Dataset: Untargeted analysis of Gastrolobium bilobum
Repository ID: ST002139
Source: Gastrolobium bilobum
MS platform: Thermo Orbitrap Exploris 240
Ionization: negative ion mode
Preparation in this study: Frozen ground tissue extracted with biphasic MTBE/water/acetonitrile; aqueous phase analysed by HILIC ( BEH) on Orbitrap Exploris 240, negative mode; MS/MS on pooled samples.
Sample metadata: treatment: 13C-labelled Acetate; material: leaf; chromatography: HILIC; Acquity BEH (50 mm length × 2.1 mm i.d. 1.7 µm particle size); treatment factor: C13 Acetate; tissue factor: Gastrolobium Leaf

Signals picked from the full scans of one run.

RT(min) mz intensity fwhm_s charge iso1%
1.43 390.8372 5.0e4 1 - -
1.43 197.9632 4.5e4 2 - -
1.44 408.8232 9.9e4 3 - -
1.44 248.8872 6.1e4 3 - -
1.44 80.0016 5.0e4 3 - -
1.44 386.8413 3.9e5 4 - -
1.44 404.8461 7.7e4 3 - -
1.44 129.9758 5.3e4 2 - -
1.44 182.9991 5.0e4 5 - -
1.44 325.1843 4.8e4 7 - -
1.44 342.8774 4.7e4 4 - -
1.44 146.9660 3.8e5 3 - -
1.44 126.8809 1.1e5 1 - -
1.44 161.8425 9.1e4 3 - -
1.44 372.8081 4.3e4 3 - -
1.44 159.8787 7.3e4 4 - -
1.45 68.9958 1.2e5 2 - -
1.45 112.9875 1.1e5 1 - -
1.45 228.9996 9.2e4 1 - -
1.45 306.0580 5.7e4 2 - -
1.45 231.9372 9.2e4 1 - -
1.45 100.9050 4.5e4 2 - -
1.45 345.0956 8.3e4 1 - -
1.45 184.9843 4.6e4 8 - -
1.46 171.0663 1.2e5 1 - -
1.46 69.2408 7.5e4 1 - -
1.46 147.0663 5.6e4 2 - -
1.46 179.0384 5.0e4 2 - -
1.46 372.1149 2.2e5 1 1 16
1.46 80.9748 1.2e5 10 - -
1.46 165.0226 1.2e5 8 - -
1.46 159.8868 5.2e4 4 - -
1.46 266.0856 4.9e4 1 - -
1.47 289.0792 5.1e4 1 - -
1.47 239.0665 4.7e4 1 - -
1.47 272.0888 2.2e5 1 - -
1.47 262.0599 6.3e4 1 - -
1.47 227.0538 5.7e4 7 - -
1.47 226.0833 5.2e4 1 - -
1.47 185.8657 4.6e4 1 - -
1.47 129.9758 4.6e4 1 - -
1.47 164.0298 8.7e4 1 - -
1.47 80.0016 4.7e4 5 - -
1.48 89.0244 3.9e5 2 - -
1.48 69.2409 8.9e4 1 - -
1.48 659.1385 3.4e5 2 1 42
1.48 355.1036 1.1e5 1 - -
1.48 669.1673 1.1e5 1 1 35
1.48 145.0507 5.3e4 2 - -
1.48 231.9469 5.3e4 1 - -
1.48 269.0315 1.0e5 2 - -
1.48 361.0729 7.2e4 1 - -
1.48 267.0835 5.9e4 1 - -
1.48 371.1018 5.5e4 1 - -
1.48 140.9861 4.9e4 4 - -
1.49 388.0921 1.3e5 1 - -
1.49 204.0877 1.3e5 2 - -
1.49 251.0205 7.8e4 4 - -
1.49 231.9166 4.9e4 3 - -
1.49 287.0018 4.7e4 2 - -
1.49 192.0699 7.5e4 1 - -
1.49 290.9222 4.3e4 1 - -
1.49 261.0002 1.2e5 1 - -
1.49 231.9373 1.1e5 1 - -
1.49 222.9347 1.0e5 2 - -
1.49 344.9791 8.9e4 14 - -
1.49 124.9840 4.6e4 2 - -
1.50 455.1534 6.8e4 1 - -
1.50 142.8967 4.9e4 5 - -
1.50 450.1617 3.2e5 1 1 20
1.50 98.9068 8.7e4 6 - -
1.50 423.1430 8.3e4 2 - -
1.50 487.0905 7.1e4 1 - -
1.50 144.9918 6.3e4 6 - -
1.50 513.0382 5.1e4 1 - -
1.50 173.0455 4.7e4 3 - -
1.50 411.1076 5.9e4 1 - -
1.50 153.9000 4.4e4 4 - -
1.50 112.9993 4.4e4 3 - -
1.51 421.1366 6.4e4 1 - -
1.51 236.8305 5.7e4 2 - -
1.51 166.9937 5.0e4 6 - -
1.51 132.0577 1.2e5 2 - -
1.51 235.0823 7.3e4 1 - -
1.51 194.9885 5.9e4 4 - -
1.51 68.9957 1.3e5 3 - -
1.51 123.9021 8.4e4 9 - -
1.51 130.0509 8.2e4 2 - -
1.51 93.0079 4.9e5 8 - -
1.52 94.9808 1.2e5 1 - -
1.52 449.2028 6.8e4 1 - -
1.52 184.0615 5.4e4 1 - -
1.52 593.1508 1.5e5 2 1 37
1.52 146.0347 6.8e4 6 - -
1.52 178.9040 5.1e4 3 - -
1.52 176.8174 4.6e4 3 - -
1.52 188.0352 9.6e4 1 - -
1.52 162.8354 6.3e4 2 - -
1.52 173.0044 5.8e4 14 - -
1.52 68.9958 1.1e5 3 - -
1.52 384.8461 4.4e4 3 - -
1.53 482.7888 5.6e4 5 - -
1.53 162.9779 4.5e4 10 - -
1.53 181.0176 2.1e5 2 - -
1.53 209.0666 6.0e4 2 - -
1.53 199.0378 1.3e5 1 - -
1.53 143.8652 1.1e5 8 - -
1.53 190.8586 8.5e4 7 - -
1.53 363.0286 7.8e4 1 - -
1.53 311.1687 6.3e4 5 - -
1.53 63.9926 4.6e4 6 - -
1.53 80.9748 1.6e5 4 - -
1.53 216.8769 1.6e5 6 - -
1.53 257.0434 7.3e4 1 - -
1.54 339.8383 4.7e5 15 - -
1.54 231.9373 1.9e5 3 - -
1.54 323.0885 9.6e4 1 - -
1.54 401.1089 7.4e4 1 - -
1.54 175.9419 6.8e4 2 - -
1.54 262.9760 5.8e4 9 - -
1.54 221.0668 4.5e4 1 - -
1.54 328.8282 4.4e4 3 - -
1.54 157.8720 1.5e5 9 - -
1.54 284.0624 7.2e4 2 - -
1.54 418.0989 7.2e4 1 - -
1.54 210.9692 4.7e4 2 - -
1.54 372.8079 4.4e4 1 - -
1.54 189.0340 9.1e4 1 - -
1.54 391.0802 6.9e4 1 - -
1.54 133.0507 2.3e5 7 - -
1.54 376.8124 1.1e5 9 - -
1.54 184.9928 4.9e4 10 - -
1.55 342.8773 6.3e4 7 - -
1.55 361.0699 6.3e4 1 - -
1.55 378.8102 6.0e4 6 - -
1.55 364.8724 5.4e4 6 - -
1.55 115.0036 5.1e4 1 - -
1.55 191.8551 4.3e5 8 - -
1.55 182.8967 1.4e5 6 - -
1.55 238.8583 7.0e4 4 - -
1.55 388.0884 6.7e4 1 - -
1.55 408.8231 9.8e4 9 - -
1.55 472.8334 6.7e4 8 - -
1.55 168.9811 4.5e4 5 - -
1.55 146.9659 3.5e5 9 - -
1.55 185.8657 2.5e5 8 - -
1.55 231.9469 8.7e4 2 - -
1.55 197.8522 7.5e4 7 - -
1.55 325.1843 6.5e4 2 - -
1.55 267.9527 5.7e4 1 - -
1.55 462.8046 5.4e4 4 - -
1.56 159.8693 6.7e4 8 - -
1.56 182.9991 6.2e4 1 - -
1.56 141.8681 1.6e5 6 - -
1.56 162.9780 5.0e4 1 - -
1.56 214.8800 4.9e5 6 - -
1.56 155.8742 2.5e5 10 - -
1.56 126.8810 1.5e5 8 - -
1.56 228.9996 9.0e4 3 - -
1.56 330.8071 6.3e4 4 - -
1.56 341.8353 1.7e5 9 1 34
1.56 231.9431 5.9e4 2 - -
1.57 234.7615 1.1e5 2 - -
1.57 387.1662 8.4e4 1 - -
1.57 159.8787 6.7e4 4 - -
1.57 140.9861 5.3e4 1 - -
1.57 240.8553 5.5e4 4 - -
1.57 202.9289 4.8e4 10 - -
1.57 267.0735 2.1e5 1 - -
1.57 372.8083 4.3e4 1 - -
1.57 227.0581 9.4e4 4 - -
1.57 160.8378 5.8e4 1 - -
1.57 195.8552 5.7e4 5 - -
1.58 245.9842 2.0e5 8 - -
1.58 232.7639 1.2e5 9 - -
1.58 338.8594 6.4e4 1 - -
1.58 128.8781 1.0e5 4 - -
1.58 176.8260 5.1e4 3 - -
1.58 184.9843 4.5e4 3 - -
1.58 362.9698 3.5e5 16 1 10
1.58 182.9845 1.2e5 1 - -
1.58 142.9818 1.1e5 11 - -
1.58 160.8381 6.2e4 2 - -
1.58 183.8483 5.5e4 7 - -
1.58 68.9957 1.5e5 1 - -
1.58 176.8173 5.7e4 2 - -
1.58 145.9310 4.5e4 2 - -
1.59 180.8996 3.7e5 10 - -
1.59 326.8300 7.7e4 7 - -
1.59 398.7944 4.5e4 2 - -
1.59 242.0518 1.2e5 3 - -
1.59 389.1817 9.0e4 1 - -
1.59 325.1842 5.7e4 2 - -
1.59 150.0421 4.3e4 1 - -
1.59 175.0248 6.2e4 1 - -
1.59 163.0247 4.5e4 3 - -
1.60 178.8152 6.8e4 9 - -
1.60 189.8527 5.8e4 4 - -
1.60 149.0455 5.2e4 4 - -
1.60 230.9407 5.2e4 4 - -
1.60 174.8649 6.8e4 1 - -
1.60 299.9192 1.6e5 5 - -
1.60 217.0298 8.9e4 4 - -
1.60 126.9050 8.2e4 11 - -
1.60 293.0493 5.5e4 3 - -
1.60 273.8912 1.6e5 4 - -
1.60 129.9758 7.2e4 6 - -
1.60 240.8709 6.0e4 4 - -
1.60 199.8504 4.8e4 1 - -
1.60 153.0306 4.5e4 2 - -
1.61 93.0079 5.1e5 3 - -
1.61 212.9792 1.4e5 15 - -
1.61 302.0663 8.9e4 1 - -
1.61 236.9529 8.2e4 1 - -
1.61 166.9937 5.7e4 4 - -
1.61 233.9296 3.6e5 8 - -
1.61 266.0895 3.5e5 1 1 11
1.61 215.0328 2.8e5 3 - -
1.61 335.8910 1.9e5 9 - -
1.61 113.9889 1.1e5 13 - -
1.61 226.8012 1.1e5 2 - -
1.61 68.9958 1.0e5 1 - -
1.61 249.9422 1.0e5 6 - -
1.61 329.0851 7.5e4 1 - -
1.61 147.0663 7.3e4 2 - -
1.61 334.0770 6.4e4 1 - -
1.61 271.9216 6.0e4 1 - -
1.61 163.9857 5.3e4 9 - -
1.61 362.8756 5.1e4 3 - -
1.61 138.8601 2.0e5 11 - -
1.61 174.8287 1.5e5 4 - -
1.61 223.9086 1.1e5 7 - -
1.61 189.0349 1.6e5 2 - -
1.61 197.0666 1.2e5 2 - -
1.61 151.0612 1.0e5 2 - -
1.61 214.9964 6.5e4 6 - -
1.61 265.0540 6.1e4 1 - -
1.61 388.8413 5.6e4 1 - -
1.62 187.0378 4.2e5 2 - -
1.62 214.0569 9.0e4 2 - -
1.62 185.9474 8.7e4 4 - -
1.62 235.9537 8.0e4 2 - -
1.62 189.9403 7.6e4 4 - -
1.62 168.9894 7.5e4 2 - -
1.62 119.9470 7.2e4 3 - -
1.62 172.9579 6.5e4 2 - -
1.62 337.8434 5.8e4 3 - -
1.62 140.9861 4.9e4 1 - -
1.62 68.9958 1.3e5 1 - -
1.62 112.0152 4.6e4 1 - -
1.62 116.9285 4.4e5 7 - -
1.62 185.0222 2.3e5 5 - -
1.62 250.0721 2.3e5 1 - -
1.62 325.8622 1.2e5 8 - -
1.62 230.7663 1.1e5 4 - -
1.62 195.9058 9.9e4 2 - -
1.62 145.9236 7.8e4 4 - -
1.62 117.9286 7.4e4 3 - -
1.62 202.9291 6.5e4 1 - -
1.62 227.0535 6.0e4 1 - -
1.62 96.9697 5.6e4 2 - -
1.62 179.0561 5.3e4 3 - -
1.62 326.9034 1.7e5 6 - -
1.62 129.9364 1.5e5 3 - -
1.62 318.9799 1.3e5 6 - -
1.62 244.9854 9.9e4 6 - -
1.62 195.0510 7.6e4 3 - -
1.62 469.1115 7.5e4 1 - -
1.62 496.1305 6.2e4 1 - -
1.62 238.8701 4.4e4 2 - -
1.63 170.8332 5.4e5 6 - -
1.63 188.9416 1.7e5 5 - -
1.63 248.9219 1.3e5 2 - -
1.63 248.8871 1.2e5 4 - -
1.63 483.1278 1.1e5 1 - -
1.63 493.1559 1.0e5 1 - -
1.63 479.1405 8.5e4 1 - -
1.63 404.8462 6.2e4 9 - -
1.63 190.8884 5.9e4 4 - -
1.63 510.1464 4.7e4 1 - -
1.63 172.8302 3.6e5 5 - -
1.63 258.9159 3.0e5 9 - -
1.63 187.0193 1.2e5 2 - -
1.63 101.9338 8.8e4 3 - -
1.63 180.9731 8.5e4 1 - -
1.63 210.9313 8.1e4 3 - -
1.63 394.8907 7.5e4 6 - -
1.63 197.9632 7.1e4 2 - -
1.63 175.9418 7.1e4 5 - -
1.63 143.9520 6.6e4 3 - -
1.63 159.8786 6.1e4 1 - -
1.63 196.9022 5.2e4 2 - -
1.63 189.8640 4.9e4 1 - -
1.63 260.9161 4.5e4 2 - -
1.63 194.9058 5.4e5 4 - -
1.63 157.9314 9.4e4 3 - -
1.63 176.8260 7.4e4 1 - -
1.63 403.8782 6.0e4 3 - -
1.63 203.0744 4.4e4 1 - -
1.63 168.8362 3.5e5 6 - -
1.63 183.9919 2.7e5 33 - -
1.63 118.9925 2.4e5 17 - -
1.63 283.1035 1.3e5 1 - -
1.63 98.9719 9.7e4 3 - -
1.63 316.8745 9.0e4 2 - -
1.63 274.8905 6.5e4 8 - -
1.63 230.9984 5.9e4 1 - -
1.63 275.0718 5.6e4 1 - -
1.63 237.8709 5.1e4 2 - -
1.64 273.0747 2.1e5 1 - -
1.64 190.0217 2.0e5 1 - -
1.64 208.9347 1.6e5 3 - -
1.64 68.0016 1.1e5 1 - -
1.64 186.9341 8.1e4 8 - -
1.64 104.9538 5.3e4 2 - -
1.64 210.9833 5.3e4 1 - -
1.64 330.8072 4.5e4 2 - -
1.64 172.8678 3.5e5 9 - -
1.64 127.0261 2.7e5 1 - -
1.64 255.9270 9.7e4 1 - -
1.64 174.9561 6.1e4 6 - -
1.64 79.0176 5.1e4 2 - -
1.64 173.8287 2.3e5 1 - -
1.64 357.8804 1.7e5 1 - -
1.64 177.9031 1.6e5 5 - -
1.64 215.1401 1.4e5 1 - -
1.64 224.8035 1.4e5 10 - -
1.64 275.8797 1.3e5 2 - -
1.64 144.9774 1.2e5 4 - -
1.64 316.8329 8.7e4 1 - -
1.64 168.9811 5.0e4 1 - -
1.64 135.8949 4.5e4 1 - -
1.64 215.8766 2.8e5 1 - -
1.64 359.8774 1.7e5 1 - -
1.64 192.9001 1.7e5 1 - -
1.64 102.9568 1.7e5 2 - -
1.64 295.8738 1.5e5 1 - -
1.64 321.9034 1.3e5 1 - -
1.64 196.8772 8.1e4 1 - -
1.64 265.8862 2.2e5 1 - -
1.64 269.8447 1.5e5 1 - -
1.64 262.8127 1.0e5 1 - -
1.64 266.8508 6.0e4 1 - -
1.65 218.9653 2.9e5 1 - -
1.65 217.8656 4.6e5 1 - -
1.65 440.6609 4.3e5 1 - -
1.65 132.9918 2.6e5 31 - -
1.65 93.0206 2.0e5 0 - -
1.65 228.9867 1.1e5 1 - -
1.65 163.8469 5.3e5 1 - -
1.65 183.8345 4.2e5 1 - -
1.65 125.8733 3.1e5 1 - -
1.65 211.8309 3.0e5 1 - -
1.65 120.0316 1.8e5 2 - -
1.65 223.8999 2.5e5 1 - -
1.65 150.8867 2.4e5 1 - -
1.65 165.8439 1.7e5 1 - -
1.66 94.9250 5.2e5 2 - -
1.66 70.9461 3.2e5 1 - -
1.66 165.8944 1.8e5 1 - -
1.66 127.8703 1.8e5 1 - -
1.66 119.9076 1.7e5 2 - -
1.66 283.8172 4.6e5 1 - -
1.66 161.8426 4.1e5 3 - -
1.66 163.8396 3.8e5 3 - -
1.66 72.9432 2.6e5 1 - -
1.66 154.8687 5.2e5 1 - -
1.66 157.8628 5.1e5 1 - -
1.66 220.8536 3.7e5 1 - -
1.66 217.8501 2.1e5 1 - -
1.67 234.8507 5.2e5 2 - -
1.67 285.8141 4.4e5 1 - -
1.67 140.9759 3.4e5 1 - -
1.67 178.8338 3.3e5 1 - -
1.67 170.8480 3.2e5 1 - -
1.67 151.8740 2.2e5 1 - -
1.67 222.8503 2.3e5 1 - -
1.67 227.0559 5.4e5 2 - -
1.67 156.8657 3.0e5 1 - -
1.67 196.8771 1.9e5 1 - -
1.67 163.8974 5.3e5 1 - -
1.68 136.8630 5.0e5 1 - -
1.68 118.9308 2.5e5 1 - -
1.68 370.8150 1.2e5 1 - -
1.69 287.0441 1.4e5 1 - -
1.69 66.0098 8.2e4 2 - -
1.69 468.8019 4.7e4 1 - -
1.69 465.8086 4.5e4 1 - -
1.69 548.7665 3.5e5 2 1 11
1.69 632.7277 1.3e5 2 - -
1.69 759.6687 6.8e4 1 - -
1.69 885.6118 5.4e4 1 - -
1.70 717.6890 5.8e4 1 1 65
1.70 843.6294 5.0e4 1 1 84
1.70 464.8050 5.3e5 2 - -
1.70 298.8802 2.8e5 2 - -
1.70 634.7262 8.9e4 2 - -
1.70 801.6496 6.6e4 1 1 78
1.70 716.6884 6.3e4 1 - -
1.70 96.0203 4.4e4 2 - -
